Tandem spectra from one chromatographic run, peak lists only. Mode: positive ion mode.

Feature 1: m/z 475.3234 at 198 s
mz,intensity
120.041,9
124.088,7
132.101,9
157.041,12
167.086,7
170.167,10
173.075,8
175.949,9
181.107,9
184.120,8
195.153,8
197.084,10
202.107,7
205.161,9
222.031,8
227.146,8
227.170,7
247.029,7
249.162,11
257.120,8
260.014,12
263.147,9
271.137,9
301.109,8
305.136,10
321.166,8
332.198,8
348.120,8
354.060,9
366.145,9
380.151,8
410.214,10
429.126,8
436.167,8
460.305,7
475.322,100

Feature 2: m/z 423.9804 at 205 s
mz,intensity
116.067,11
124.980,10
129.051,9
130.067,12
136.059,10
157.113,10
203.044,9
211.083,14
218.128,12
259.120,10
262.132,12
266.088,10
267.969,17
269.000,14
274.991,30
275.994,16
276.092,11
276.937,12
286.974,10
287.012,10
289.009,100
290.009,44
291.004,16
292.012,11
294.123,10
300.005,14
301.003,20
302.799,10
305.024,11
307.014,53
307.984,10
332.971,13
333.987,14
344.190,14
371.684,10
381.141,12

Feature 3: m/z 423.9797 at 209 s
mz,intensity
102.034,10
127.987,11
133.090,11
146.062,13
162.093,10
181.806,10
191.077,9
192.973,9
219.022,9
223.108,9
229.004,15
229.150,9
245.125,10
247.021,9
249.963,15
260.991,12
274.913,10
278.081,9
279.935,9
286.118,9
288.049,10
289.006,100
290.010,37
291.011,10
291.088,11
291.988,15
295.113,9
300.992,18
307.017,36
308.013,13
332.978,13
333.987,15
348.651,12
367.131,9
369.069,9
393.253,10

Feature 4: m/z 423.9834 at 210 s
mz,intensity
124.071,6
130.031,7
144.049,7
146.021,7
148.059,6
156.959,7
159.089,7
175.119,7
192.120,6
194.954,6
201.969,7
204.248,7
206.947,6
241.045,8
248.939,6
248.986,6
253.121,6
254.081,7
272.996,7
273.978,9
274.990,10
278.132,6
285.981,6
287.008,16
288.350,7
289.009,100
290.007,17
292.997,7
300.010,6
301.004,14
307.013,14
308.027,9
320.995,6
332.980,7
333.992,8
376.986,8

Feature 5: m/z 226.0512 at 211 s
mz,intensity
109.014,6
110.977,7
113.036,7
113.053,6
117.060,7
119.038,6
120.044,46
121.046,7
130.036,17
133.051,6
134.051,8
136.022,6
136.043,6
137.004,7
142.070,7
145.051,6
150.036,54
151.021,6
151.045,7
152.032,7
152.051,7
161.014,7
163.062,6
164.038,8
166.013,6
169.900,7
178.031,100
179.031,6
179.059,13
180.025,13
182.083,6
184.004,6
191.032,6
192.876,6
197.114,6
219.098,7

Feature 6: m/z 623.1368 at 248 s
mz,intensity
175.085,13
184.066,11
190.857,10
191.066,11
209.129,13
259.966,12
261.122,10
261.148,11
266.101,14
280.112,9
281.052,100
282.056,16
282.186,12
283.062,13
285.114,13
285.144,11
297.187,13
315.097,14
322.990,11
323.062,67
323.190,14
324.071,17
325.066,10
325.192,11
341.186,11
350.883,10
367.009,13
367.204,16
384.094,10
395.141,10
410.206,10
421.910,11
427.130,10
436.121,12
439.104,12
527.107,15

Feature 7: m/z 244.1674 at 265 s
mz,intensity
59.905,10
89.936,8
92.055,10
107.073,10
110.975,11
116.050,10
120.038,11
128.004,10
130.068,13
132.053,9
132.075,11
132.927,8
133.083,9
134.969,8
141.057,12
145.053,10
154.069,10
158.056,8
158.998,11
159.036,17
159.067,100
160.068,17
165.018,11
168.901,13
169.056,9
172.072,35
172.124,8
173.942,8
183.063,10
184.114,8
187.089,9
200.935,9
201.079,11
214.125,11
229.185,9
244.167,60

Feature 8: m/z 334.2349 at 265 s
mz,intensity
95.087,11
97.993,10
132.041,12
133.104,9
134.948,9
147.092,10
160.930,10
161.016,11
166.028,9
170.089,15
175.145,11
176.105,10
182.085,12
188.116,10
195.000,10
197.005,13
199.888,11
200.102,13
202.127,10
203.139,24
205.161,9
211.910,11
217.060,14
219.092,13
219.173,100
220.179,24
223.078,11
227.140,10
242.950,9
251.970,9
261.813,10
273.063,9
291.000,10
304.004,9
310.131,9
324.858,11

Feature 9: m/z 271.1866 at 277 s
mz,intensity
114.919,16
125.094,18
128.047,18
130.031,14
131.072,15
136.052,21
138.909,17
140.913,18
144.042,16
145.058,16
158.056,19
158.893,18
158.925,17
159.067,100
160.071,47
168.070,19
168.088,18
172.072,44
173.081,18
175.067,33
175.920,16
178.884,15
181.051,18
184.072,51
185.087,18
186.101,19
188.067,16
192.951,21
198.088,20
198.961,15
200.106,18
201.085,18
212.110,21
214.920,19
234.010,15
242.071,18

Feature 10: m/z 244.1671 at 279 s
mz,intensity
106.065,5
116.051,6
117.051,6
120.044,12
122.089,4
130.061,5
139.090,5
144.042,4
146.059,4
148.909,4
156.075,4
157.001,4
157.088,5
158.060,15
159.066,100
160.070,15
162.057,6
168.093,5
170.991,5
172.075,35
173.079,30
176.007,4
176.073,5
179.942,7
181.855,5
182.091,4
184.073,4
186.088,8
186.913,6
187.090,5
188.070,5
190.083,5
190.901,4
192.007,5
210.087,7
244.168,60

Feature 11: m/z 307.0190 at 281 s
mz,intensity
98.006,23
102.948,13
113.949,15
120.043,12
120.078,12
120.936,17
141.977,31
142.977,25
143.972,13
155.006,16
157.984,11
175.031,43
176.037,12
185.128,12
190.031,13
191.038,15
192.007,12
201.034,14
203.026,100
203.999,12
204.027,24
205.025,40
208.111,14
219.990,39
220.999,12
221.028,13
221.986,15
229.043,27
233.015,16
236.071,14
241.131,14
246.154,14
257.098,13
261.012,63
279.995,16
307.022,18

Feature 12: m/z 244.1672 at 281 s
mz,intensity
96.982,4
100.076,10
101.076,3
107.051,5
109.027,4
116.999,3
118.068,4
118.135,4
120.047,4
130.064,11
131.067,4
132.080,5
133.919,3
144.040,4
145.051,4
146.057,5
158.062,5
159.008,4
159.066,100
160.025,5
160.069,6
160.988,3
161.079,6
168.075,5
172.076,21
173.084,9
184.073,12
184.117,5
185.079,4
186.084,4
187.097,4
189.067,5
200.116,4
207.991,4
229.972,3
244.168,52

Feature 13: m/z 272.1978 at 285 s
mz,intensity
85.930,11
96.044,10
97.066,12
116.043,15
118.064,19
120.052,13
129.096,10
130.058,10
132.075,12
141.987,10
158.923,21
159.065,100
159.136,15
160.068,18
165.013,11
166.072,13
168.046,14
170.066,10
172.075,52
173.080,13
175.061,11
181.072,10
183.063,9
184.078,34
185.041,13
185.082,21
185.106,14
186.053,16
186.088,28
187.100,12
200.098,16
236.090,10
240.242,13
267.072,9
270.188,17
272.198,85

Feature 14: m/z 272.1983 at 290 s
mz,intensity
95.087,9
119.071,8
123.012,9
130.935,8
131.070,8
133.095,9
144.042,7
158.062,8
159.067,67
160.071,20
161.071,8
166.077,11
169.118,8
172.076,36
173.082,20
175.064,8
175.082,11
176.071,7
183.067,25
184.076,24
185.079,19
186.091,14
187.059,8
188.059,13
190.075,13
198.088,8
201.077,18
202.079,7
219.087,21
233.986,7
237.099,8
238.099,7
256.180,8
259.130,7
270.183,11
272.200,100

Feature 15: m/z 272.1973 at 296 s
mz,intensity
98.901,13
114.072,13
116.043,14
121.023,10
121.984,10
124.987,9
130.063,10
131.073,14
131.991,10
140.916,10
142.122,11
158.937,15
159.066,100
160.073,19
172.072,40
172.102,11
173.081,19
174.880,9
178.053,24
183.071,34
184.075,42
185.055,13
185.076,31
186.083,10
188.056,12
190.031,14
198.084,14
201.029,11
201.076,22
202.232,12
219.097,11
239.039,9
244.189,11
259.130,10
270.182,11
272.200,97

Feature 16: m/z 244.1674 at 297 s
mz,intensity
104.045,3
111.036,5
114.909,3
114.956,4
118.066,5
120.044,4
121.028,4
121.048,4
128.958,4
130.061,8
130.890,5
130.981,4
131.044,5
131.065,4
132.085,4
132.930,4
145.050,4
146.061,6
158.061,8
159.067,100
160.068,18
167.068,4
172.075,33
173.077,19
174.084,11
174.170,4
176.002,4
183.077,3
194.135,5
198.866,3
200.108,4
204.046,4
213.117,4
221.001,4
221.055,5
244.168,58

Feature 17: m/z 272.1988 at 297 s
mz,intensity
111.983,9
114.036,9
116.046,9
118.066,9
120.043,8
123.084,10
131.004,8
137.024,8
140.915,11
144.042,8
145.056,12
146.059,10
155.051,9
158.059,17
158.918,8
159.068,100
160.068,8
160.086,12
160.976,8
168.074,9
172.075,46
173.082,10
183.069,13
184.074,21
185.076,10
186.086,19
196.908,8
201.078,9
202.076,8
210.186,8
216.972,9
219.093,9
223.088,8
237.097,10
241.134,9
272.198,77

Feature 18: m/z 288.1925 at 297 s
mz,intensity
89.035,12
107.086,17
120.043,12
120.080,12
127.111,17
132.045,11
144.042,14
148.997,17
157.028,14
158.057,22
159.068,100
160.075,21
162.056,16
165.015,14
166.857,13
166.875,13
172.076,17
173.093,13
174.051,12
175.063,35
178.024,15
178.053,18
181.051,16
182.980,12
183.066,24
184.072,22
185.075,12
186.049,13
186.091,22
188.073,23
197.056,16
203.045,13
212.197,16
240.144,12
258.142,12
270.186,13

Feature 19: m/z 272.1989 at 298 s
mz,intensity
91.886,8
100.071,8
110.975,8
119.082,7
128.052,7
129.024,7
132.041,10
133.102,12
140.920,15
144.041,8
145.049,9
149.060,9
154.160,10
158.060,9
159.067,90
160.068,15
161.079,8
163.079,7
168.082,11
172.076,38
173.081,8
183.067,8
184.075,29
185.081,7
186.096,11
187.060,8
189.004,8
198.090,7
201.078,13
219.089,7
228.103,8
242.046,9
242.923,10
244.171,8
270.183,12
272.199,100

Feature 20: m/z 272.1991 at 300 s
mz,intensity
64.886,9
100.075,6
116.048,6
118.915,8
120.047,7
121.030,7
130.065,11
130.997,8
134.065,8
145.051,6
154.932,6
158.064,9
159.067,77
159.895,8
160.070,25
161.016,8
162.045,6
168.080,9
172.075,41
173.078,25
176.070,7
183.069,8
184.075,47
185.074,10
186.054,6
186.086,7
187.087,6
198.090,8
204.990,9
212.104,8
214.124,11
219.090,6
237.100,7
270.058,7
270.183,13
272.201,100

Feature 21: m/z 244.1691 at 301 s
mz,intensity
69.090,9
111.007,7
119.034,10
127.008,8
129.073,10
130.063,7
130.088,10
130.958,7
131.040,4
131.065,7
143.044,11
152.049,10
158.062,9
159.067,100
160.018,4
160.066,7
161.079,9
168.057,7
172.078,44
173.083,9
174.052,5
175.109,4
181.051,7
186.090,8
195.070,7
200.099,5
230.951,9
244.165,51

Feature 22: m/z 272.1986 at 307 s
mz,intensity
80.869,8
92.050,8
120.071,9
130.063,9
139.129,8
144.042,10
158.058,17
158.924,10
159.066,100
160.068,24
165.071,8
168.085,8
172.073,66
173.085,9
174.087,12
175.058,8
178.230,7
182.090,7
184.073,28
184.925,11
185.080,21
186.090,19
189.108,8
192.893,10
193.053,7
198.088,11
201.073,8
202.076,7
205.070,7
205.155,8
214.118,9
216.000,7
221.797,8
233.104,7
270.133,8
272.197,77

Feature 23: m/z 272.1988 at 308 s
mz,intensity
111.004,14
120.045,12
124.956,12
130.063,12
130.937,14
132.084,9
134.028,11
137.000,13
144.043,30
144.996,12
145.055,15
145.099,11
145.821,9
157.989,11
159.036,11
159.067,100
160.073,20
162.052,10
163.982,12
168.090,12
172.075,69
173.077,14
174.057,10
174.091,12
176.934,12
183.062,25
184.075,34
185.077,12
186.092,18
188.072,11
201.935,9
214.110,11
216.866,10
233.973,12
270.191,11
272.200,73

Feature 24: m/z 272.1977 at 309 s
mz,intensity
100.077,8
103.053,7
120.041,8
128.045,7
130.064,23
131.062,7
133.071,10
135.045,7
137.910,10
144.044,13
144.989,8
145.101,10
146.058,8
155.068,8
158.060,10
159.066,100
160.073,16
168.080,9
172.075,59
173.078,11
183.065,8
184.073,35
185.079,16
186.054,8
186.091,16
187.095,10
198.088,9
199.110,10
200.079,8
200.105,7
202.090,9
221.936,10
226.125,10
254.146,8
267.917,8
272.199,41

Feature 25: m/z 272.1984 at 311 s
mz,intensity
98.970,7
100.081,11
101.952,7
111.912,7
121.036,6
130.060,6
133.051,7
144.044,6
145.049,6
156.087,9
157.021,6
158.060,15
158.919,7
159.067,100
159.127,7
160.075,26
162.054,6
168.079,6
172.074,36
173.085,13
174.083,7
183.060,15
183.990,8
184.076,20
185.079,9
186.093,7
188.070,6
199.092,6
209.068,6
217.154,7
224.268,6
230.159,6
232.855,7
257.187,9
270.183,14
272.199,81

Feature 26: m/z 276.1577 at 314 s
mz,intensity
92.981,9
98.873,8
104.049,23
120.040,8
128.048,9
130.068,18
132.043,100
133.047,31
135.059,9
144.041,9
146.058,9
159.066,37
160.038,63
160.068,15
162.054,42
163.060,18
166.059,8
167.065,8
172.075,13
174.054,18
174.087,8
176.073,10
178.048,54
179.055,17
179.104,8
185.084,14
189.075,16
190.022,9
212.139,9
215.165,9
215.994,9
216.098,8
218.101,10
233.998,9
274.169,13
274.199,19

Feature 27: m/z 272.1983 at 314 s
mz,intensity
100.075,4
118.064,4
118.993,3
123.009,4
129.055,4
130.065,3
132.042,4
144.073,4
145.049,7
157.984,4
158.060,10
159.026,4
159.067,98
160.069,26
161.079,3
172.074,44
172.878,4
173.079,23
176.068,5
177.051,4
184.074,35
185.083,10
186.057,7
186.089,11
187.092,4
188.064,4
196.063,4
198.102,4
202.073,4
211.077,3
219.086,6
221.865,4
223.081,4
230.841,3
246.931,3
272.199,100

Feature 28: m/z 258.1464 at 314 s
mz,intensity
98.897,10
103.055,9
128.045,10
130.062,17
131.049,15
132.045,14
133.045,11
144.079,14
145.061,9
145.943,10
146.056,14
147.066,15
150.059,9
151.018,9
159.066,87
160.070,16
161.072,9
169.988,10
172.074,45
173.083,100
174.058,13
174.086,51
175.064,29
176.068,18
178.018,14
183.071,9
184.077,18
186.087,34
187.089,9
188.071,14
189.078,9
195.025,11
199.102,9
215.995,9
222.031,10
236.036,10

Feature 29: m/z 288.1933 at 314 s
mz,intensity
105.032,11
120.042,20
127.115,10
130.067,11
144.043,21
146.020,17
147.059,13
158.059,18
159.066,100
160.074,16
161.074,11
162.053,27
172.073,27
173.078,22
174.049,18
175.061,27
183.066,19
184.074,37
185.084,11
186.050,26
186.090,73
187.092,15
196.078,17
198.089,34
199.094,19
200.074,16
200.101,11
201.112,11
202.084,14
212.111,11
213.109,11
226.223,11
230.072,11
286.171,14
286.216,10
288.195,25

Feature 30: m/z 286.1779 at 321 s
mz,intensity
93.006,6
100.077,7
144.039,16
145.051,10
146.023,6
152.982,6
158.059,28
159.067,100
160.069,9
162.056,13
163.944,6
171.060,6
172.075,11
175.059,16
180.872,7
181.082,6
183.066,24
184.075,48
185.078,8
186.088,14
187.071,6
187.094,10
188.062,6
189.040,6
189.079,6
192.915,5
196.078,6
198.089,36
199.095,12
212.106,9
214.083,5
214.117,10
229.020,5
240.142,11
284.199,5
286.179,14

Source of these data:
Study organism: Bacteria
Mass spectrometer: maXis
Study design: Bacterial isolates from cystic fibrosis sputum were grown on artificial sputum medium or ISP2 medium and profiled by LC-MS/MS. The design allows comparing the same kind of isolates across the two media.
Sample: method: maXis LC-MS/MS; material: bacterial culture; health: cystic fibrosis; medium: ISP2
Study: CF sputum bacterial isolates
